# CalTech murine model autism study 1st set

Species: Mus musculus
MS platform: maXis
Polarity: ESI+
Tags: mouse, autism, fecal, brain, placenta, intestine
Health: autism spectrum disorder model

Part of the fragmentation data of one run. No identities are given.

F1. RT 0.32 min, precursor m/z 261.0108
strong (>30%): 80.9473 82.9457
medium (5-30%): 98.9837 134.9949 161.0901 189.9869 200.9642 203.0129 203.0554 209.0272 218.0759 219.1283 243.1083 243.1738 246.0389 259.1068
weak (<5%): 128.0538 257.9525

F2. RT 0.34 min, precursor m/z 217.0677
strong (>30%): 217.0671
medium (5-30%): 85.0277 192.9979
weak (<5%): 84.0398 130.0485 137.0442 156.1062 159.0694 160.0572 169.9950 174.9968 175.1202 176.0970 180.9852 181.0068 186.1004 198.0610 198.0851

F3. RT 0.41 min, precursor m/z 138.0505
strong (>30%): 79.0183 91.0385 138.0499
medium (5-30%): 95.0492 111.0013

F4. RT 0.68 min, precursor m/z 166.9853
strong (>30%): 84.9602 143.9942 162.0068
medium (5-30%): 102.9708 121.9687 125.9775 139.9822 142.9687 144.9954 147.0240 151.0887 160.9973 166.9893
weak (<5%): 138.9892

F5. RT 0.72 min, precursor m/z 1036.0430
strong (>30%): 115.0331 943.9951
medium (5-30%): 118.1016 291.0737 463.5608 526.5078 530.9079 578.5072 583.7341 612.2704 677.9872 679.9866 693.8479 731.9003 835.8488 911.8818 943.9003 944.9832

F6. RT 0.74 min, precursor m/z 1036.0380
strong (>30%): 943.9952
medium (5-30%): 80.9478 115.0310 510.6219 526.5094 541.0178 572.5150 579.5147 831.9618 880.0175 944.9958
weak (<5%): 527.0007 628.7665 743.6028 755.3096 756.2825 855.6363 943.8892

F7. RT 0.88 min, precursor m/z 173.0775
strong (>30%): 173.0773
medium (5-30%): 84.9151 84.9591 143.9992 162.0089
weak (<5%): 80.9456 114.9671 115.0372 120.9773 125.9817 127.9487 144.9497 144.9776 144.9981 149.9630 153.9747 154.9675 167.0129

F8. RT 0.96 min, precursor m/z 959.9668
strong (>30%): 957.9854 959.9634
medium (5-30%): 138.0558 338.3752 398.9548 403.9545 484.8311 485.9274 543.9303 574.9547 593.5327 632.8190 643.8367 695.2051 755.2688 792.7521 864.7659 886.0573

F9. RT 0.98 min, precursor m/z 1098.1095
strong (>30%): 160.0756 177.1003
medium (5-30%): 161.0770 177.0730 178.0982 922.0104
weak (<5%): 139.8846 177.0392 179.1091 182.0772 194.9981 431.9372 631.8027 707.0322 847.3180 961.7134 1023.9432 1029.8890

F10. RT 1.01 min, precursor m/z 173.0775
strong (>30%): 173.0782
medium (5-30%): 84.9602 125.9854 143.9961 162.0086
weak (<5%): 142.9777 150.0164 167.0246 168.0187

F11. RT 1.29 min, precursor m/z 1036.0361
strong (>30%): 115.0366 943.9930
medium (5-30%): 131.0001 223.0483 465.3635 526.3904 526.5140 527.0139 572.5406 607.7772 644.8838 771.4727 858.1896 871.7942 922.0034 923.0174 944.9973 945.3311

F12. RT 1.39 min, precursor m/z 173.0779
strong (>30%): 173.0782
medium (5-30%): 84.9599 125.9865 132.0035 143.9968 144.9614 155.1032 155.9778 162.0051
weak (<5%): 121.0334 128.9903 131.0046 144.0184 148.9716 150.0085 163.0078

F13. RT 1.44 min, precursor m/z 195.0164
strong (>30%): 89.0594 104.0517 107.0497 107.0718 116.9354 118.9794 131.0064 133.0935 135.0397 136.9249 142.9783 148.9716 149.0145 159.0237 167.0192 172.9964 176.9807 177.0077

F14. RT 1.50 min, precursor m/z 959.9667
strong (>30%): 959.9606
medium (5-30%): 321.9924 488.4434 493.3205 531.2131 635.3359 649.2178 654.7959 662.8209 742.4776 761.7939 770.8699 825.9655 891.3332 921.9985 957.9872
weak (<5%): 498.9804 789.9876

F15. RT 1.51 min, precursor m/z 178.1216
strong (>30%): 119.0506 178.1188
medium (5-30%): 84.9467 101.0008 119.0150 134.9644 136.0450 149.0132 150.0167 150.9688 155.0230 158.9452 166.9862 167.0217

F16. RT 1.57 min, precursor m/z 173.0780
strong (>30%): 173.0774
medium (5-30%): 90.9344 109.0979 130.9962 144.0000 150.0124
weak (<5%): 102.9673 150.0871 162.0069

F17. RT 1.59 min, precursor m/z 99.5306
strong (>30%): 87.0059 96.0080

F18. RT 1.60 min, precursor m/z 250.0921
strong (>30%): 136.0614
medium (5-30%): 100.0789 119.0359 123.0748 130.9992 137.0634 164.0791 173.1225 179.0000 184.9541 187.1129 216.9444 220.9509 245.9546
weak (<5%): 144.9561 159.0653 191.0130 211.0362

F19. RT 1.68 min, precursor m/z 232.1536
strong (>30%): 232.1556
medium (5-30%): 85.0280 173.0861
weak (<5%): 129.0765 162.9613 163.9725 164.9779 173.0506 173.9819 174.0861 186.9360 187.9691 187.9993 191.9511 191.9705 227.9649

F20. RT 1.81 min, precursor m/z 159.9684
strong (>30%): 85.0302 85.0632 132.0802 159.9697
medium (5-30%): 88.9688 107.0847 113.1167 114.9733 117.0543 130.0671 141.9570 142.0636 146.9594 148.0584

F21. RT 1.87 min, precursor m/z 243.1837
strong (>30%): 243.1835
medium (5-30%): 102.0735 123.1188 128.1052 218.1428
weak (<5%): 113.0606 158.9834 177.9842 182.0097 189.0243 198.1224 200.9737 201.9766 219.0348 224.1055 226.9787

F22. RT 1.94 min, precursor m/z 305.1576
strong (>30%): 305.1542
medium (5-30%): 86.0938 87.0438 123.1182 130.0879 134.0465 134.9472 150.0721 161.0924 170.0449 205.0456 209.0609 269.0271 281.0321 281.9115 287.1008 287.1680 296.9969

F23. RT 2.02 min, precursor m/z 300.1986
strong (>30%): 143.0916 193.1393 216.1239 250.1606 300.1964
medium (5-30%): 90.0631 149.0216 178.0117 185.1056 202.0770 202.1093 207.0339 207.1022 246.1492 254.1323 281.0611 285.0810 298.2982

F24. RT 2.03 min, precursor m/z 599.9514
strong (>30%): 189.0846 217.0807 445.2495 593.6149 599.9509
medium (5-30%): 86.0976 120.0794 129.1012 171.0781 199.0688 331.1669 446.2550 462.2556 498.2412 568.7663 574.3043 593.9513 594.2835

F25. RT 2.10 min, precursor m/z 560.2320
strong (>30%): 560.2313
medium (5-30%): 81.0367 129.1024 155.1759 189.0833 199.0664 203.1079 212.0616 390.4279 395.4836 444.1949 468.0345 528.8722 537.5035 543.7396 545.9012 553.1323 554.2245

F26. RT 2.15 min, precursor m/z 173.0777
strong (>30%): 173.0772
medium (5-30%): 128.1113 149.9375 150.0143
weak (<5%): 97.0633 109.0626 117.9876 122.0158 128.0976 130.0602 130.1218 131.0395 132.0011 132.0941 133.9770 155.9738 162.0059

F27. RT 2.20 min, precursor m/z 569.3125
strong (>30%): 569.3129
medium (5-30%): 131.0056 139.1080 149.0154 169.9431 236.1189 257.1137 257.8734 258.1648 286.0298 299.9614 377.0199 470.7415 514.9576 526.2283 526.4495 526.5035 531.5110

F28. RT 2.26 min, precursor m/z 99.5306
strong (>30%): 87.0040 96.0070 97.0097
medium (5-30%): 79.0183 88.0252

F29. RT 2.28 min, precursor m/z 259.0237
strong (>30%): 130.0553 146.0601 184.9900 188.0745 223.0484 241.1286 259.0233
medium (5-30%): 83.0492 127.0725 145.0796 187.0010 187.0986 212.9546 222.9819 235.9993 241.1782 249.0545 254.1137

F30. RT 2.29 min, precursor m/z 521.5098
strong (>30%): 105.0322 133.0868 155.1173 206.9810 272.1568 311.9173 348.9568 365.9932 379.6760 433.9872 436.0513 460.5008 506.5943 512.2756 512.3155 518.4736 519.2216 519.4139

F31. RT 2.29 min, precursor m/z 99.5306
strong (>30%): 87.0043 96.0094 97.0290
medium (5-30%): 88.0183 89.0247

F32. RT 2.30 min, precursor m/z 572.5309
strong (>30%): 526.5026
medium (5-30%): 104.0492 131.0029 194.9730 223.0400 243.8980 342.9280 367.0794 400.9254 403.6746 432.0488 454.2762 459.0378 479.4894 527.0083 541.0043 547.0157 570.2932

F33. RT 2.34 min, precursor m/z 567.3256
strong (>30%): 131.0002 239.1540 272.1575 526.5056 556.3105 564.2892
medium (5-30%): 277.0902 353.2184 399.1111 452.9424 461.9213 463.2462 530.3119 541.0244 555.2915 564.0552 564.8039 565.6954

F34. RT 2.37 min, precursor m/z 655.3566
strong (>30%): 655.3544
medium (5-30%): 89.0587 177.1157 644.3613 644.8660 645.3674 652.3462 652.8721 653.3655
weak (<5%): 133.0852 134.0862 239.1506 287.1454 349.1824 393.2107 437.2381 622.8362 652.2432

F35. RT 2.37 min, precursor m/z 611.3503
strong (>30%): 133.0821 600.3396 608.3165 608.8231 609.3484
medium (5-30%): 86.0961 87.0462 89.0622 91.0486 177.1132 306.1671 327.1934 349.1841 463.2550 548.8051 600.8372 608.2621 608.4677

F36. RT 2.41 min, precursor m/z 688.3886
strong (>30%): 89.0577 133.0864 177.1061 199.0942 305.1525 437.2364 481.2590 569.3170 653.3324 677.8899 685.3649 685.9112 686.4069 688.3786
medium (5-30%): 95.0491 134.0898 331.1777 375.2030

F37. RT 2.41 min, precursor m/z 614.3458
strong (>30%): 383.2808 541.3784 548.7979 549.7996 605.8367 606.3398 611.8499 614.3384
medium (5-30%): 87.0577 139.1096 159.0919 237.1715 327.6922 492.7460 520.1840 551.2933 607.2789 611.3282

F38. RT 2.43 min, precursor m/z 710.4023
strong (>30%): 89.0593 133.0859 437.2254 707.9313 710.4018
medium (5-30%): 134.0873 164.0756 177.1140 347.1637 349.1782 477.2066 481.2357 481.2633 525.3021 537.3220 561.1328 571.4623 708.4217

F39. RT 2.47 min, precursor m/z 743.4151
strong (>30%): 740.3977 740.9348 741.4247 743.4054
medium (5-30%): 87.0432 89.0581 131.0701 133.0823 177.1118 261.1328 349.1795 410.7217 637.4720 732.4243 732.8896 732.9316 740.8942 741.8948

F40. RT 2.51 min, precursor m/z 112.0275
strong (>30%): 88.0239 93.0208 97.0271 106.0144 112.0299
medium (5-30%): 91.1109 99.0201 102.0247 103.9999

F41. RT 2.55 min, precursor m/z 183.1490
strong (>30%): 156.1378 183.1503
medium (5-30%): 113.9634 141.9592 159.9688
weak (<5%): 95.0146 97.9692 112.9564 115.9775 139.1094 144.0278 148.0353 150.9284 157.1403 160.0217 161.1032 177.9778 179.1152

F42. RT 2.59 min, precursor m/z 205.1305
strong (>30%): 205.1332
medium (5-30%): 107.0817 134.9756 138.1257 147.0719 154.0061 164.9519 178.1273 180.9783 198.9960
weak (<5%): 136.9853

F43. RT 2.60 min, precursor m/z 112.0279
strong (>30%): 88.0058 93.0207 112.0271
medium (5-30%): 79.0171 84.0137 88.0271 97.0072 99.0205 106.0174 107.0219 109.0370

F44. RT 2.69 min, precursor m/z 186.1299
strong (>30%): 163.1119 181.1257 186.1321
medium (5-30%): 75.0261 84.9598 95.0161 121.0674 125.0628 127.0412 127.0925 135.0830 144.0007 145.1062 161.9721 168.9323 168.9844 181.9496 182.1192

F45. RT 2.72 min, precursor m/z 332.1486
strong (>30%): 332.1501
medium (5-30%): 137.0469 160.0030 184.0589 220.0292
weak (<5%): 94.0723 95.0499 130.0844 142.0584 173.1347 189.0397 202.0694 223.1244 254.7307 262.1129 273.8529 296.0455 302.9121

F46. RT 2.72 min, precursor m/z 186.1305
strong (>30%): 163.1141 181.1261 186.1295
medium (5-30%): 75.0244 109.0632 110.9122 121.0304 122.9125 127.0932 142.9660 146.1156 161.9655 164.0593 164.0721 164.1239 177.0227 180.0183 182.1324

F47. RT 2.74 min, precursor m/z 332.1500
strong (>30%): 332.1507
medium (5-30%): 142.0460 160.0020 166.0435 171.0167 184.0661 220.0218 221.0324 223.0746 223.1248 227.2016 236.9019 256.0685 281.1216 307.2127 309.1171 327.0696 330.2320

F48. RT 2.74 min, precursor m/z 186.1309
strong (>30%): 163.1155 181.1234 186.1319
medium (5-30%): 75.0250 121.0302 127.0953 142.9583 145.1041 146.0260 146.1057 149.0086 161.9445 162.0799 163.0098 163.9189 164.0562 164.1147 176.1994

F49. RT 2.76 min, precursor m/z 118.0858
strong (>30%): 118.0837
medium (5-30%): 95.0304 98.0099 116.0064

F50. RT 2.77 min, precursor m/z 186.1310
strong (>30%): 163.1155 186.1308
medium (5-30%): 83.0874 84.9607 95.0136 117.9792 123.1239 127.0974 131.0075 141.0726 141.0934 143.9956 145.1034 163.0855 181.1217 182.0542 182.1222 182.9575

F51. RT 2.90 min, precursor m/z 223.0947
strong (>30%): 223.0933
medium (5-30%): 84.9582 97.9653 99.0770 119.0427 126.0661 150.1340 158.9727 163.0255 167.0675 174.0772 176.0372 178.0886 183.0061 191.0264 201.0195 205.0498 207.0163

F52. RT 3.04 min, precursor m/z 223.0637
strong (>30%): 209.0153 223.0637
medium (5-30%): 139.9119 145.0636 146.0582 149.0111 164.9860 166.9746 167.0246 185.0321 193.0005 200.9689 208.0012 210.0061 211.0123 218.9883 221.0215 221.1178

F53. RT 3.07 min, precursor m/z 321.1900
strong (>30%): 209.0646 321.1946
medium (5-30%): 83.0851 102.0646 137.0488 139.1535 154.9329 177.0539 178.1246 180.9826 191.0286 191.0505 208.0768 255.2022 282.0343 284.1035 293.1144 300.0626

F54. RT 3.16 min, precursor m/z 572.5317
strong (>30%): 149.0100 526.5012
medium (5-30%): 155.1216 175.0660 245.9853 321.1947 339.9931 351.0227 409.1009 422.4689 422.9819 450.1727 454.9361 482.0201 483.2955 507.3923 524.9827 570.2556

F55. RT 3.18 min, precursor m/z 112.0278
strong (>30%): 88.0221 112.0276
medium (5-30%): 79.0199 93.0189 97.0080 97.0309 98.0074 99.0184 100.9372 107.0220 109.0172 110.0183

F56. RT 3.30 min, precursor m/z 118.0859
strong (>30%): 118.0858
medium (5-30%): 111.9829

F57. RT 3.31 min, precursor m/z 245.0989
strong (>30%): 111.0294 124.0877 179.0043 186.9261 204.0794 204.9284 209.0157 217.1649 221.0132 226.2163 229.1046 245.0973

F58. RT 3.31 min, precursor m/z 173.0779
strong (>30%): 173.0786
medium (5-30%): 149.9419 155.1045
weak (<5%): 120.0206 130.9629 131.9267 148.9777 150.0083 150.0786 151.9404 156.9520 157.1281

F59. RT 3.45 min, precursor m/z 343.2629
strong (>30%): 343.2661
medium (5-30%): 83.0856 109.1003 119.0846 121.0978 125.1136 135.1162 147.1154 173.1305 195.1418 201.1628 233.1540 248.0045 261.0113 283.2606 302.8674 322.9780 325.2558

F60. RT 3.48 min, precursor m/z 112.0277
strong (>30%): 88.0207 112.0279
medium (5-30%): 79.0176 82.9832 97.0272 98.0086 106.0113 106.0324 109.0220 109.0318

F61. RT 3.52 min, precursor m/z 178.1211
strong (>30%): 178.1198
medium (5-30%): 101.0040 101.9972 119.0487 121.0342 132.0334 140.0402 149.0120 165.9770 167.0194
weak (<5%): 152.0678

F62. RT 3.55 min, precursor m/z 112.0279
strong (>30%): 88.0229 112.0268
medium (5-30%): 79.0160 84.0137 90.0028 97.0030 97.0276 99.0176 106.0163 107.0110 109.0208

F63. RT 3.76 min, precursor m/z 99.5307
strong (>30%): 87.0035 88.5241 96.0088
medium (5-30%): 87.5056

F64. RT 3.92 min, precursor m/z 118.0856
strong (>30%): 118.0838
medium (5-30%): 84.0086 85.0277 107.0232 113.9598

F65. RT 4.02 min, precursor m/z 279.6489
strong (>30%): 104.1060 130.9969 167.1351 184.0714 193.1223 209.1221 219.9167 235.1698 237.1589 240.1012 244.0421 264.1205
medium (5-30%): 142.1185 158.0408 180.9571 198.9615 211.0468 265.1470

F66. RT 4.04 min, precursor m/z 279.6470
strong (>30%): 86.0965 184.0746 240.0970
medium (5-30%): 80.9439 81.0681 125.0013 149.0102 181.0258 191.9430 196.1120 198.9730 204.9958 207.0500 212.9382 216.9760 241.1037 245.2221 271.1429

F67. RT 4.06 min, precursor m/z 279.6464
strong (>30%): 184.0728 240.9822 250.1041
medium (5-30%): 86.0956 104.1054 115.0324 159.0000 162.9776 180.9557 194.9982 207.0533 213.9203 234.0739 238.9571 239.9874 240.0969 258.8825 261.2224

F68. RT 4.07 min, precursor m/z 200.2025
strong (>30%): 200.2015
medium (5-30%): 80.9486 116.1042 119.0007 143.0845 157.9629 177.9566 181.1549

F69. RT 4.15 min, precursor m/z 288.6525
strong (>30%): 81.0687 97.9903 104.1126 109.0993 139.9832 151.0215 184.0747 188.9202 210.0268 213.0909 224.1088 227.1963 240.1009 256.0039 278.1275 279.8732 286.9731 287.1344

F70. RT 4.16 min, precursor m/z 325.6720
strong (>30%): 280.1496 289.1531
medium (5-30%): 104.1088 118.9282 120.0926 140.9257 179.0752 184.0808 198.9780 231.0098 241.1061 246.1545 253.7866 279.7023 279.8309 280.1052 282.9779 314.0040

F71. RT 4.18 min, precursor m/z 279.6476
strong (>30%): 184.0731 271.1385
medium (5-30%): 86.0970 104.0956 124.9959 131.0004 136.9323 149.0247 158.0363 163.9564 167.0365 169.0458 180.9580 192.9563 198.9687 216.9881 228.9810 240.0983

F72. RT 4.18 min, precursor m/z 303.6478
strong (>30%): 104.1071 172.9509 184.0721 240.0969
medium (5-30%): 86.0923 126.0380 129.0663 154.9440 166.0603 166.9396 194.0283 215.0630 216.9748 217.1604 227.0653 228.9795 255.0015 296.0679

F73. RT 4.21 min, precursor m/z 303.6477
strong (>30%): 104.1056 184.0756 240.0967
medium (5-30%): 91.0501 149.0288 164.9976 180.9578 181.2052 210.9671 212.2330 216.8221 218.0605 240.0468 241.1051 254.9952 256.9167 293.0605 294.7968

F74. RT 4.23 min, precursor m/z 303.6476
strong (>30%): 98.9719 104.1093 112.9740 150.0875 162.9423 175.9234 184.0694 186.8530 192.9553 193.9413 195.1165 205.1030 212.2339 213.2319 240.1001 249.0009 271.1417 287.1802
